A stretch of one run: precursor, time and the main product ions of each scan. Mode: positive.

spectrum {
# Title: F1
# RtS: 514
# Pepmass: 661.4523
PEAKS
661.452;1.000 / 659.475;0.106 / 658.974;0.091 / 157.121;0.069 / 206.139;0.052 / 99.079;0.045 /
235.161;0.038 / 264.180;0.026 / 158.125;0.025 / 81.030;0.024 / 650.956;0.022 / 215.167;0.020 /
115.071;0.018 / 177.119;0.017 / 293.197;0.017 / 117.089;0.015 / 351.245;0.015 / 175.133;0.013 /
469.312;0.012 / 273.207;0.011 / 353.226;0.011 / 487.329;0.010 / 293.705;0.010 / 650.464;0.010 /
658.471;0.010
}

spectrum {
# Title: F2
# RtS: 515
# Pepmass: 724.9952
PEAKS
724.994;1.000 / 87.043;0.875 / 722.514;0.307 / 117.090;0.303 / 723.021;0.238 / 175.130;0.174 /
200.121;0.164 / 233.175;0.136 / 203.126;0.119 / 99.080;0.099 / 81.030;0.091 / 704.468;0.088 /
115.073;0.082 / 258.165;0.078 / 704.967;0.077 / 145.085;0.071 / 108.085;0.069 / 287.183;0.063 /
229.143;0.061 / 88.046;0.055 / 204.154;0.049 / 291.219;0.047 / 166.126;0.046 / 705.474;0.046 /
371.233;0.045 / 337.108;0.044 / 101.097;0.041 / 359.206;0.041 / 399.228;0.039 / 722.449;0.039 /
261.167;0.038 / 721.557;0.038 / 349.260;0.038 / 176.137;0.038 / 417.253;0.038
}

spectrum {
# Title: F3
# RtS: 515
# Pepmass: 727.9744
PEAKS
727.976;1.000 / 725.499;0.425 / 724.994;0.362 / 87.043;0.264 / 725.994;0.181 / 117.090;0.073 /
203.127;0.061 / 258.164;0.058 / 175.132;0.042 / 108.085;0.041 / 101.098;0.040 / 99.079;0.040 /
704.471;0.035 / 200.120;0.034 / 233.175;0.034 / 704.973;0.033 / 81.029;0.032 / 725.431;0.031 /
229.145;0.028 / 316.203;0.026 / 287.179;0.024 / 186.123;0.021 / 675.947;0.021 / 705.471;0.021 /
291.216;0.019 / 725.629;0.019 / 159.138;0.019 / 157.124;0.018 / 88.047;0.018 / 417.244;0.017 /
166.127;0.015 / 475.291;0.015 / 709.638;0.015 / 254.178;0.013
}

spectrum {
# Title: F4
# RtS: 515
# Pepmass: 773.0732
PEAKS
117.090;1.000 / 175.132;0.595 / 233.175;0.391 / 186.124;0.372 / 244.166;0.333 / 215.145;0.303 /
273.186;0.231 / 115.074;0.209 / 81.029;0.197 / 99.079;0.182 / 302.208;0.153 / 291.216;0.149 /
389.254;0.141 / 157.122;0.108 / 563.378;0.097 / 270.709;0.094 / 447.295;0.091 / 505.333;0.090 /
737.500;0.085 / 101.095;0.083 / 331.224;0.083 / 176.137;0.081 / 621.419;0.079 / 349.258;0.071 /
313.197;0.069 / 118.094;0.069 / 255.156;0.063 / 445.273;0.062 / 429.277;0.060 / 679.461;0.060 /
302.709;0.053 / 87.042;0.053 / 360.251;0.053 / 561.366;0.048 / 108.085;0.046 / 234.176;0.046
}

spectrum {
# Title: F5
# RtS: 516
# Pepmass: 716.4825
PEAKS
87.043;1.000 / 145.084;0.207 / 203.126;0.202 / 229.145;0.131 / 200.122;0.126 / 175.128;0.092 /
258.163;0.092 / 204.128;0.090 / 81.030;0.089 / 261.170;0.088 / 713.469;0.069 / 233.174;0.067 /
117.089;0.054 / 88.045;0.054 / 221.134;0.049 / 714.521;0.043 / 287.193;0.042 / 319.209;0.039 /
515.322;0.039 / 417.252;0.037 / 137.107;0.035 / 406.346;0.033 / 714.556;0.033 / 713.575;0.033 /
359.198;0.031 / 493.337;0.031 / 291.210;0.029 / 234.182;0.028 / 640.453;0.028
}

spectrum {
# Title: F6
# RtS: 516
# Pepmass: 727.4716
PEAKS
727.473;1.000 / 724.996;0.459 / 725.501;0.366 / 87.043;0.232 / 117.090;0.082 / 175.134;0.056 /
203.128;0.052 / 233.172;0.037 / 200.120;0.032 / 229.143;0.032 / 704.465;0.028 / 108.086;0.025 /
101.097;0.025 / 287.191;0.024 / 137.108;0.024 / 704.969;0.018 / 88.046;0.018 / 316.204;0.017 /
195.147;0.017 / 166.129;0.016 / 258.164;0.016 / 145.085;0.016 / 475.293;0.016 / 204.148;0.015 /
707.459;0.015 / 81.031;0.015 / 157.122;0.014 / 337.100;0.014 / 115.072;0.013 / 186.122;0.013 /
157.105;0.013 / 101.060;0.013 / 244.167;0.013 / 686.451;0.012 / 261.171;0.012
}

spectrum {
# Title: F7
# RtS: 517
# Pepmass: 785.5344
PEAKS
785.535;1.000 / 117.089;0.380 / 783.054;0.231 / 175.133;0.184 / 783.565;0.166 / 233.174;0.153 /
365.137;0.138 / 273.187;0.135 / 782.086;0.123 / 775.536;0.108 / 115.074;0.103 / 244.165;0.102 /
563.377;0.097 / 389.252;0.097 / 737.495;0.091 / 186.123;0.090 / 101.094;0.082 / 505.336;0.079 /
447.293;0.076 / 781.583;0.074 / 776.053;0.069 / 87.043;0.069 / 302.204;0.067 / 621.420;0.065 /
157.121;0.063 / 679.461;0.058 / 215.143;0.054 / 81.030;0.051 / 619.411;0.045 / 313.197;0.045 /
99.080;0.044 / 366.141;0.040 / 291.211;0.038
}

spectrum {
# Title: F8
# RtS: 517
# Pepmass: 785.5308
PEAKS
785.536;1.000 / 783.564;0.286 / 117.089;0.241 / 365.136;0.184 / 175.133;0.182 / 783.056;0.159 /
215.144;0.147 / 186.125;0.102 / 389.251;0.097 / 233.173;0.095 / 679.462;0.092 / 115.076;0.090 /
505.333;0.085 / 273.187;0.073 / 244.164;0.071 / 302.710;0.070 / 781.579;0.065 / 782.076;0.061 /
291.219;0.059 / 331.210;0.058 / 621.419;0.058 / 302.205;0.058 / 87.043;0.057 / 563.381;0.057 /
447.295;0.056 / 101.095;0.052 / 737.504;0.052 / 776.055;0.051 / 99.078;0.049 / 255.156;0.047 /
775.553;0.046 / 157.117;0.046 / 81.029;0.043 / 782.575;0.043 / 387.234;0.041 / 234.177;0.039
}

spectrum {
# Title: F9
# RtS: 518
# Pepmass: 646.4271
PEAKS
646.427;1.000 / 643.952;0.180 / 337.104;0.106 / 644.453;0.098 / 99.080;0.088 / 157.119;0.062 /
177.120;0.058 / 643.495;0.057 / 264.178;0.042 / 235.162;0.038 / 206.138;0.033 / 81.030;0.028 /
101.094;0.027 / 477.354;0.026 / 623.929;0.025 / 438.297;0.023 / 429.279;0.022 / 601.384;0.022 /
545.364;0.020 / 233.176;0.018 / 81.069;0.017 / 293.197;0.016 / 372.237;0.016 / 642.896;0.016 /
195.118;0.015 / 431.291;0.015
}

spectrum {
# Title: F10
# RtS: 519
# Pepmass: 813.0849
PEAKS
813.081;1.000 / 117.090;0.532 / 810.607;0.263 / 810.467;0.261 / 809.471;0.249 / 175.133;0.203 /
233.172;0.194 / 389.255;0.132 / 331.227;0.124 / 811.130;0.119 / 810.551;0.102 / 505.344;0.093 /
101.093;0.092 / 87.042;0.089 / 215.146;0.086 / 809.591;0.082 / 186.124;0.081 / 467.313;0.072 /
563.376;0.071 / 811.054;0.068 / 115.076;0.067 / 157.123;0.067 / 795.547;0.066 / 81.031;0.064 /
313.201;0.063 / 360.243;0.063 / 796.555;0.063 / 811.484;0.059 / 244.165;0.057 / 251.183;0.057 /
273.189;0.056 / 401.221;0.053 / 802.109;0.053
}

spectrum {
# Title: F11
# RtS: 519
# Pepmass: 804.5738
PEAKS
117.090;1.000 / 175.131;0.620 / 186.123;0.421 / 233.173;0.421 / 215.143;0.310 / 244.165;0.257 /
291.216;0.228 / 99.079;0.185 / 273.185;0.170 / 118.091;0.157 / 176.137;0.145 / 801.596;0.130 /
115.074;0.113 / 159.137;0.108 / 804.583;0.106 / 365.136;0.100 / 166.128;0.099 / 389.248;0.099 /
801.543;0.094 / 262.198;0.092 / 302.207;0.083 / 81.029;0.080 / 332.230;0.080 / 713.396;0.077 /
87.043;0.076 / 802.543;0.076 / 737.505;0.072 / 108.087;0.069 / 371.241;0.066 / 81.068;0.064 /
727.465;0.064 / 407.304;0.063 / 802.597;0.058 / 184.074;0.056 / 195.035;0.055 / 545.361;0.055
}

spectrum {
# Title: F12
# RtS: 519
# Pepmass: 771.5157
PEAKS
771.520;1.000 / 117.090;0.249 / 769.038;0.249 / 175.132;0.241 / 769.540;0.222 / 87.043;0.129 /
115.074;0.126 / 99.079;0.085 / 233.178;0.083 / 186.124;0.073 / 215.146;0.073 / 273.192;0.069 /
157.123;0.064 / 203.127;0.059 / 679.461;0.057 / 244.162;0.055 / 81.028;0.053 / 735.491;0.051 /
331.222;0.049 / 185.115;0.046 / 389.247;0.046 / 768.588;0.046 / 291.213;0.045 / 243.158;0.045 /
621.423;0.044 / 749.020;0.044 / 157.102;0.043 / 184.075;0.041 / 768.027;0.041 / 769.671;0.039 /
387.234;0.038 / 505.335;0.038 / 101.092;0.037 / 272.182;0.033 / 214.135;0.032 / 299.727;0.031
}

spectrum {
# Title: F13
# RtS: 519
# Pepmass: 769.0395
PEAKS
769.041;1.000 / 117.089;0.458 / 87.043;0.418 / 175.128;0.329 / 233.174;0.288 / 115.073;0.230 /
766.567;0.196 / 203.134;0.174 / 748.501;0.140 / 291.212;0.131 / 145.085;0.127 / 229.143;0.122 /
337.103;0.121 / 766.522;0.118 / 765.512;0.108 / 258.169;0.103 / 157.124;0.097 / 244.169;0.090 /
234.176;0.088 / 101.095;0.085 / 765.477;0.082 / 243.161;0.077 / 101.072;0.075 / 118.094;0.075 /
204.155;0.075 / 338.110;0.075 / 270.713;0.071 / 272.182;0.068 / 387.229;0.068 / 176.126;0.067 /
292.217;0.067 / 765.584;0.066
}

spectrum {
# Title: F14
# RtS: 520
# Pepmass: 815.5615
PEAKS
815.561;1.000 / 813.587;0.264 / 813.083;0.261 / 117.089;0.091 / 175.132;0.069 / 244.164;0.031 /
813.516;0.030 / 233.172;0.027 / 804.566;0.027 / 215.146;0.027 / 186.122;0.025 / 447.296;0.022 /
273.186;0.019 / 81.029;0.018 / 805.073;0.018 / 99.079;0.017 / 505.331;0.017 / 302.208;0.016 /
118.093;0.016 / 811.615;0.013 / 291.214;0.012 / 679.465;0.011 / 389.253;0.011 / 813.705;0.010 /
563.380;0.010 / 812.070;0.010 / 313.198;0.009 / 812.925;0.009 / 545.368;0.009 / 737.499;0.009
}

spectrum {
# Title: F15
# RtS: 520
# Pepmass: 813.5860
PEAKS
813.586;1.000 / 117.089;0.577 / 175.131;0.383 / 810.611;0.218 / 809.469;0.186 / 810.481;0.165 /
233.174;0.143 / 115.074;0.142 / 811.104;0.137 / 811.599;0.128 / 215.146;0.112 / 811.471;0.096 /
429.276;0.088 / 101.095;0.086 / 244.161;0.080 / 186.122;0.077 / 81.029;0.075 / 255.165;0.071 /
389.241;0.062 / 447.291;0.062 / 273.188;0.059 / 679.476;0.057 / 291.217;0.056 / 292.218;0.055 /
805.591;0.055 / 563.383;0.054 / 545.362;0.051 / 331.228;0.051 / 804.578;0.050 / 467.309;0.049 /
118.093;0.048 / 796.559;0.048 / 661.447;0.046
}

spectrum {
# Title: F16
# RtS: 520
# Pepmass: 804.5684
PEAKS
117.089;1.000 / 175.133;0.562 / 233.173;0.361 / 186.124;0.241 / 273.185;0.228 / 215.145;0.223 /
244.164;0.175 / 291.217;0.131 / 81.030;0.121 / 302.209;0.110 / 99.079;0.098 / 101.094;0.094 /
115.074;0.091 / 389.260;0.084 / 118.092;0.080 / 331.232;0.073 / 255.159;0.073 / 270.707;0.072 /
87.043;0.070 / 313.202;0.067 / 804.575;0.065 / 176.132;0.063 / 349.255;0.061 / 407.306;0.060 /
365.124;0.047 / 802.606;0.045 / 447.300;0.045 / 801.591;0.044 / 487.323;0.042 / 302.706;0.041 /
173.113;0.040 / 234.179;0.040 / 429.284;0.040 / 802.556;0.040 / 262.199;0.039 / 801.531;0.039
}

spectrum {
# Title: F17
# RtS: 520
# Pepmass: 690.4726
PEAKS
690.471;1.000 / 688.495;0.171 / 687.996;0.155 / 157.121;0.101 / 235.161;0.078 / 99.077;0.065 /
206.141;0.060 / 81.030;0.049 / 117.090;0.049 / 233.176;0.038 / 264.179;0.036 / 293.203;0.035 /
687.468;0.034 / 87.042;0.031 / 679.987;0.029 / 177.116;0.029 / 429.294;0.026 / 101.094;0.024 /
215.161;0.023 / 679.460;0.022 / 322.722;0.019 / 157.097;0.018 / 678.022;0.018 / 687.880;0.018 /
553.341;0.017 / 670.427;0.016 / 255.144;0.015 / 687.533;0.015
}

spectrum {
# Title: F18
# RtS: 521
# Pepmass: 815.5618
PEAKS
815.561;1.000 / 813.085;0.259 / 813.586;0.257 / 117.090;0.083 / 175.132;0.056 / 233.174;0.040 /
215.144;0.025 / 186.124;0.018 / 244.164;0.018 / 273.190;0.017 / 81.030;0.015 / 291.218;0.015 /
804.576;0.014 / 313.197;0.013 / 805.059;0.013 / 621.421;0.012 / 811.616;0.012 / 812.106;0.011 /
812.579;0.010 / 101.095;0.010 / 302.208;0.009 / 99.078;0.009 / 389.262;0.009 / 679.462;0.009 /
349.256;0.008 / 805.569;0.008 / 812.067;0.008 / 737.498;0.008 / 505.341;0.008 / 118.094;0.008 /
302.708;0.007 / 157.123;0.007 / 234.178;0.007 / 812.964;0.007
}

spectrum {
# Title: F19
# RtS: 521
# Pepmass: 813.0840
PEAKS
813.084;1.000 / 117.090;0.389 / 175.133;0.201 / 233.173;0.168 / 811.111;0.138 / 810.610;0.123 /
244.164;0.080 / 186.124;0.074 / 805.580;0.070 / 81.029;0.066 / 215.145;0.065 / 291.215;0.064 /
447.294;0.057 / 429.283;0.056 / 804.566;0.055 / 809.469;0.054 / 795.553;0.049 / 273.184;0.049 /
737.503;0.048 / 389.255;0.046 / 805.063;0.044 / 176.137;0.044 / 331.214;0.041 / 371.238;0.040 /
505.334;0.040 / 802.594;0.038 / 115.073;0.038 / 313.196;0.037 / 302.209;0.035 / 809.599;0.033 /
563.375;0.033 / 810.458;0.033
}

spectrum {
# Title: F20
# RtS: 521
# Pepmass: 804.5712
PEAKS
117.090;1.000 / 175.132;0.476 / 233.174;0.302 / 215.145;0.284 / 244.165;0.176 / 291.217;0.165 /
186.125;0.163 / 273.185;0.158 / 302.208;0.089 / 115.075;0.087 / 81.030;0.075 / 101.094;0.061 /
99.079;0.059 / 389.251;0.057 / 349.258;0.055 / 429.278;0.050 / 176.135;0.049 / 331.228;0.047 /
255.156;0.046 / 302.711;0.045 / 292.218;0.042 / 313.201;0.042 / 487.321;0.042 / 804.566;0.042 /
118.094;0.041 / 407.298;0.039 / 270.713;0.039 / 274.194;0.035 / 371.239;0.035 / 802.598;0.033 /
157.122;0.033 / 545.368;0.032 / 603.406;0.031 / 159.136;0.030 / 633.451;0.028 / 328.751;0.026
}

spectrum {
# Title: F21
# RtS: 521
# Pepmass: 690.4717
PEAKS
690.474;1.000 / 687.995;0.164 / 688.495;0.139 / 157.122;0.068 / 99.079;0.044 / 206.141;0.044 /
235.161;0.040 / 215.164;0.035 / 264.179;0.035 / 117.089;0.029 / 293.705;0.026 / 293.198;0.025 /
679.476;0.025 / 101.094;0.019 / 81.030;0.017 / 687.517;0.016 / 115.074;0.015 / 429.281;0.013 /
655.435;0.012 / 177.116;0.012 / 322.226;0.011 / 687.445;0.011 / 680.485;0.010 / 688.563;0.010 /
158.123;0.010 / 351.249;0.009
}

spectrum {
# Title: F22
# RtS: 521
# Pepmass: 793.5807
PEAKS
175.132;1.000 / 117.090;0.866 / 233.176;0.510 / 291.216;0.323 / 204.152;0.197 / 349.256;0.093 /
146.112;0.092 / 115.074;0.081 / 176.132;0.080 / 101.092;0.069 / 135.100;0.059 / 87.043;0.052 /
262.194;0.050 / 118.094;0.048 / 791.559;0.046 / 633.449;0.046 / 790.541;0.039 / 99.080;0.037 /
157.124;0.037 / 159.138;0.037 / 234.177;0.036 / 235.182;0.036 / 173.118;0.034 / 483.348;0.032 /
425.310;0.029 / 407.303;0.028 / 160.141;0.026 / 108.084;0.026 / 292.213;0.026 / 465.342;0.026 /
789.547;0.025 / 251.183;0.023 / 204.126;0.023 / 177.134;0.023 / 137.102;0.022 / 409.115;0.022
}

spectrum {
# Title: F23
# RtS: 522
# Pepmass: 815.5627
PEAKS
815.562;1.000 / 813.587;0.256 / 813.086;0.247 / 117.090;0.074 / 175.132;0.047 / 233.174;0.028 /
186.124;0.025 / 215.145;0.020 / 805.079;0.019 / 273.185;0.018 / 244.167;0.017 / 804.570;0.017 /
302.210;0.017 / 291.216;0.012 / 81.030;0.011 / 812.581;0.009 / 331.226;0.009 / 313.197;0.008 /
101.095;0.008 / 371.242;0.008 / 447.291;0.007 / 811.610;0.007 / 255.157;0.006 / 99.080;0.006 /
487.318;0.006 / 118.093;0.006 / 563.372;0.006 / 679.453;0.006 / 505.336;0.006 / 429.282;0.006 /
87.043;0.005 / 115.074;0.005
}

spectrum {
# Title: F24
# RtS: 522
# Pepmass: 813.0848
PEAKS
813.087;1.000 / 117.090;0.429 / 175.132;0.236 / 233.174;0.150 / 811.115;0.145 / 810.604;0.120 /
273.189;0.110 / 215.146;0.101 / 81.029;0.091 / 244.164;0.072 / 186.125;0.070 / 291.214;0.067 /
805.079;0.056 / 115.076;0.054 / 429.284;0.052 / 331.229;0.052 / 389.253;0.048 / 302.209;0.045 /
802.090;0.045 / 447.294;0.041 / 118.094;0.041 / 176.138;0.040 / 805.577;0.040 / 735.484;0.035 /
804.576;0.033 / 99.078;0.033 / 795.552;0.033 / 621.414;0.031 / 679.454;0.031
}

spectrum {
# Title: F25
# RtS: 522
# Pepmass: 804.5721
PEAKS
117.090;1.000 / 175.132;0.555 / 233.175;0.325 / 186.124;0.322 / 215.145;0.290 / 244.166;0.255 /
273.186;0.235 / 115.074;0.136 / 302.207;0.135 / 291.215;0.134 / 176.136;0.082 / 331.230;0.076 /
101.094;0.075 / 81.030;0.073 / 99.080;0.069 / 118.093;0.067 / 157.103;0.061 / 302.712;0.056 /
234.178;0.055 / 389.254;0.052 / 349.258;0.050 / 313.200;0.048 / 371.240;0.048 / 157.121;0.046 /
795.542;0.045 / 407.300;0.045 / 299.729;0.045 / 545.370;0.041 / 447.293;0.040 / 360.244;0.038 /
804.573;0.038 / 487.321;0.036 / 173.116;0.033 / 737.501;0.031 / 255.155;0.031 / 270.710;0.028
}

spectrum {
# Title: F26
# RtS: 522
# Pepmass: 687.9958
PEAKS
687.993;1.000 / 157.122;0.552 / 99.080;0.321 / 206.138;0.244 / 235.160;0.196 / 177.118;0.156 /
81.030;0.142 / 685.519;0.140 / 117.089;0.133 / 215.164;0.121 / 264.181;0.117 / 685.434;0.092 /
233.174;0.084 / 371.240;0.076 / 679.470;0.075 / 679.977;0.074 / 680.487;0.073 / 293.204;0.070 /
351.750;0.066 / 686.034;0.064 / 175.131;0.063 / 322.234;0.057 / 251.190;0.051 / 487.336;0.050 /
101.095;0.049 / 353.230;0.041
}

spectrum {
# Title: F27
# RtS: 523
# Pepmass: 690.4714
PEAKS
690.473;1.000 / 687.996;0.190 / 688.500;0.154 / 157.121;0.095 / 99.078;0.050 / 206.140;0.049 /
235.161;0.041 / 264.181;0.041 / 81.029;0.035 / 293.202;0.033 / 215.164;0.026 / 679.472;0.018 /
177.118;0.015 / 679.986;0.013 / 687.493;0.012 / 117.090;0.012 / 158.128;0.010 / 429.285;0.009 /
322.226;0.009 / 233.166;0.008 / 293.704;0.008 / 175.132;0.007 / 351.244;0.007 / 680.487;0.006 /
322.729;0.006
}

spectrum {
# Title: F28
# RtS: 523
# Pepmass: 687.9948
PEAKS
687.995;1.000 / 157.121;0.510 / 206.139;0.238 / 99.079;0.218 / 235.159;0.201 / 264.180;0.170 /
685.509;0.131 / 215.166;0.111 / 233.178;0.107 / 261.706;0.098 / 293.204;0.093 / 322.235;0.093 /
158.125;0.077 / 81.030;0.076 / 177.119;0.076 / 685.435;0.071 / 115.074;0.066 / 679.471;0.060 /
429.285;0.055 / 686.012;0.053 / 255.159;0.053 / 273.206;0.051 / 117.089;0.050 / 175.133;0.047 /
679.983;0.047 / 291.226;0.044 / 685.367;0.042
}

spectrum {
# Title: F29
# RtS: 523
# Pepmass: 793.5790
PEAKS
117.090;1.000 / 175.132;0.801 / 233.174;0.463 / 204.153;0.244 / 291.216;0.219 / 349.260;0.155 /
115.073;0.100 / 176.136;0.093 / 99.080;0.081 / 118.093;0.071 / 234.177;0.071 / 146.110;0.067 /
157.121;0.057 / 262.194;0.057 / 101.096;0.054 / 87.042;0.044 / 581.429;0.043 / 292.221;0.041 /
350.265;0.039 / 159.136;0.038 / 173.115;0.036 / 465.345;0.030 / 791.582;0.030 / 166.126;0.029 /
791.526;0.027 / 367.280;0.026 / 407.303;0.025 / 108.084;0.024 / 205.164;0.024 / 231.156;0.022 /
639.461;0.022 / 523.377;0.022
}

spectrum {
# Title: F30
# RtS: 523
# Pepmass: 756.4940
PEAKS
756.495;1.000 / 754.016;0.437 / 754.517;0.392 / 87.043;0.263 / 337.103;0.208 / 203.128;0.047 /
200.123;0.046 / 338.108;0.044 / 733.490;0.035 / 229.144;0.033 / 258.164;0.031 / 733.992;0.029 /
81.029;0.025 / 145.084;0.022 / 287.183;0.017 / 734.490;0.017 / 753.539;0.016 / 175.133;0.016 /
754.603;0.015 / 261.169;0.014 / 88.045;0.014 / 291.212;0.013 / 752.543;0.012 / 316.208;0.011 /
475.281;0.011 / 417.254;0.010 / 115.074;0.010 / 365.138;0.010 / 441.301;0.010 / 533.332;0.009 /
704.470;0.009 / 204.124;0.009
}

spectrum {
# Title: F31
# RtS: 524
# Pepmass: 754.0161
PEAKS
754.015;1.000 / 87.043;0.646 / 337.105;0.507 / 751.540;0.271 / 752.044;0.217 / 733.481;0.130 /
203.128;0.119 / 338.111;0.115 / 733.993;0.109 / 200.119;0.099 / 81.029;0.078 / 229.143;0.077 /
258.162;0.076 / 261.169;0.063 / 734.508;0.060 / 117.089;0.056 / 99.078;0.042 / 704.477;0.039 /
417.247;0.037 / 457.277;0.035 / 175.131;0.034 / 233.173;0.030 / 145.085;0.029 / 475.287;0.029 /
341.190;0.028 / 591.380;0.026 / 750.506;0.026 / 441.292;0.025 / 750.834;0.023 / 197.111;0.023 /
710.985;0.023
}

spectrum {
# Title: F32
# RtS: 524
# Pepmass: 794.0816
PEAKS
117.090;1.000 / 175.132;0.912 / 233.175;0.610 / 291.217;0.218 / 204.153;0.191 / 262.198;0.146 /
115.076;0.128 / 101.095;0.084 / 146.114;0.084 / 108.085;0.083 / 99.080;0.080 / 157.120;0.074 /
176.136;0.071 / 118.094;0.071 / 234.183;0.058 / 407.304;0.056 / 87.043;0.055 / 465.347;0.054 /
173.117;0.049 / 292.221;0.046 / 349.266;0.045 / 320.237;0.040 / 159.139;0.037 / 166.127;0.035 /
135.098;0.034 / 408.302;0.031 / 309.223;0.028 / 133.088;0.027 / 367.276;0.025 / 291.721;0.024 /
205.156;0.023 / 466.349;0.022 / 215.168;0.021 / 409.306;0.021 / 231.161;0.020
}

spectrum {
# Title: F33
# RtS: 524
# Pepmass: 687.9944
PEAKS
687.995;1.000 / 157.121;0.705 / 99.079;0.489 / 206.140;0.457 / 235.160;0.286 / 264.182;0.239 /
117.089;0.178 / 215.163;0.178 / 81.029;0.170 / 177.118;0.145 / 685.512;0.139 / 679.475;0.132 /
273.206;0.116 / 100.083;0.112 / 158.125;0.100 / 293.204;0.095 / 685.440;0.094 / 669.442;0.086 /
371.227;0.085 / 101.094;0.078 / 115.076;0.078 / 686.020;0.075 / 89.060;0.074 / 233.174;0.066 /
353.225;0.065 / 686.429;0.064 / 469.322;0.064 / 175.140;0.061 / 322.225;0.060 / 669.958;0.059 /
380.269;0.055 / 351.242;0.055
}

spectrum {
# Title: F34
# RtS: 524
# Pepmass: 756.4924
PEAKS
756.494;1.000 / 754.017;0.454 / 754.518;0.384 / 87.042;0.199 / 337.104;0.165 / 200.121;0.035 /
258.162;0.031 / 733.488;0.029 / 733.995;0.027 / 203.126;0.027 / 287.188;0.026 / 145.085;0.025 /
81.029;0.025 / 338.106;0.024 / 753.534;0.018 / 117.090;0.018 / 229.141;0.017 / 734.505;0.015 /
261.169;0.014 / 175.130;0.012 / 475.290;0.012 / 99.078;0.011 / 157.121;0.011 / 753.048;0.010 /
359.208;0.010 / 417.245;0.009
}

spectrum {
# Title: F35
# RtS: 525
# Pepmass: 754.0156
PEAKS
754.014;1.000 / 87.043;0.739 / 337.105;0.612 / 751.539;0.248 / 733.494;0.161 / 752.040;0.125 /
733.990;0.107 / 203.127;0.099 / 338.103;0.093 / 258.160;0.072 / 734.490;0.070 / 81.029;0.069 /
200.121;0.052 / 704.472;0.047 / 345.230;0.042 / 88.045;0.042 / 117.090;0.041 / 145.086;0.040 /
707.456;0.038 / 229.142;0.036 / 475.287;0.036 / 261.163;0.034 / 175.130;0.033 / 115.075;0.030 /
591.369;0.030 / 387.301;0.029 / 337.030;0.028 / 313.194;0.028 / 415.232;0.027
}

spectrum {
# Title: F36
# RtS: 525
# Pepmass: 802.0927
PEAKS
117.090;1.000 / 175.132;0.625 / 233.174;0.375 / 186.124;0.363 / 215.145;0.302 / 244.167;0.250 /
273.186;0.250 / 302.209;0.147 / 115.075;0.145 / 81.030;0.130 / 291.216;0.100 / 99.079;0.096 /
101.094;0.096 / 389.251;0.073 / 176.135;0.068 / 331.226;0.066 / 447.292;0.060 / 157.119;0.060 /
737.509;0.059 / 302.712;0.057 / 270.708;0.053 / 505.335;0.053 / 360.252;0.051 / 234.177;0.051 /
621.416;0.050 / 679.463;0.049 / 87.043;0.049 / 313.199;0.049 / 429.281;0.046 / 795.546;0.046 /
563.372;0.040 / 118.092;0.038 / 255.154;0.038 / 371.242;0.038 / 407.299;0.033 / 328.752;0.030
}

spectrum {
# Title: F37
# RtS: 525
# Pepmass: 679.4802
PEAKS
157.121;1.000 / 365.135;0.871 / 206.140;0.754 / 99.079;0.688 / 235.161;0.531 / 81.029;0.408 /
264.181;0.363 / 177.119;0.347 / 175.132;0.336 / 215.164;0.308 / 337.103;0.293 / 117.090;0.259 /
676.457;0.248 / 101.095;0.213 / 358.282;0.206 / 233.177;0.202 / 675.947;0.175 / 293.205;0.163 /
429.282;0.139 / 677.400;0.139 / 366.134;0.137 / 115.075;0.128 / 677.462;0.119 / 293.702;0.118 /
322.222;0.117 / 338.107;0.117 / 487.326;0.106 / 676.955;0.106 / 331.248;0.104 / 273.207;0.092 /
357.282;0.090 / 291.217;0.087 / 527.365;0.087 / 262.207;0.083 / 207.144;0.082 / 100.081;0.079
}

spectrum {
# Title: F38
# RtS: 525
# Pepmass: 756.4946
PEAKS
756.493;1.000 / 754.519;0.361 / 754.017;0.356 / 87.043;0.198 / 337.105;0.191 / 733.495;0.059 /
338.111;0.048 / 733.993;0.038 / 200.121;0.037 / 203.129;0.033 / 88.046;0.025 / 258.161;0.025 /
81.029;0.024 / 313.194;0.023 / 117.088;0.020 / 475.275;0.018 / 145.084;0.018 / 704.975;0.017 /
261.170;0.017 / 287.686;0.017 / 233.174;0.017 / 316.211;0.016 / 704.476;0.016 / 734.462;0.016 /
735.003;0.015 / 115.076;0.015 / 681.981;0.014 / 399.231;0.014 / 457.290;0.014 / 591.372;0.014 /
753.946;0.013 / 754.859;0.013 / 229.149;0.012 / 752.542;0.012 / 753.583;0.012 / 341.194;0.012
}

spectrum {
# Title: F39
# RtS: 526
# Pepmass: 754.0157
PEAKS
754.018;1.000 / 337.103;0.630 / 87.043;0.544 / 751.534;0.188 / 752.039;0.148 / 203.125;0.106 /
200.119;0.084 / 733.993;0.081 / 734.509;0.077 / 338.110;0.069 / 117.090;0.066 / 145.083;0.061 /
733.495;0.058 / 229.140;0.056 / 475.284;0.053 / 261.167;0.050 / 287.186;0.044 / 99.081;0.044 /
241.105;0.042 / 417.245;0.042 / 186.126;0.041 / 258.161;0.041 / 101.097;0.040 / 533.337;0.037 /
710.495;0.034 / 365.137;0.033 / 677.440;0.033 / 81.030;0.032
}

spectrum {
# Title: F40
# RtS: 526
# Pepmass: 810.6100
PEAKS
117.090;1.000 / 175.132;0.752 / 233.175;0.409 / 810.604;0.401 / 244.166;0.272 / 389.252;0.271 /
215.145;0.252 / 291.214;0.225 / 302.209;0.223 / 313.199;0.205 / 186.123;0.203 / 737.494;0.203 /
563.373;0.197 / 115.074;0.195 / 679.460;0.178 / 505.333;0.177 / 81.030;0.173 / 804.573;0.170 /
795.536;0.162 / 273.185;0.154 / 331.207;0.151 / 101.095;0.150 / 447.294;0.140 / 805.071;0.138 /
621.424;0.129 / 99.080;0.113 / 738.502;0.104 / 564.372;0.103 / 176.131;0.103 / 796.552;0.101 /
561.356;0.100 / 118.092;0.093
}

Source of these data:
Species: Homo sapiens
MS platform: maXis
Preparation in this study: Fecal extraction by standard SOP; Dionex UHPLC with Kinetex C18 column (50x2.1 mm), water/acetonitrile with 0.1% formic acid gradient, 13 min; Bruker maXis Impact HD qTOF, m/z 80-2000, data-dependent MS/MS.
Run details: material: feces
Project: Danone fermentation study
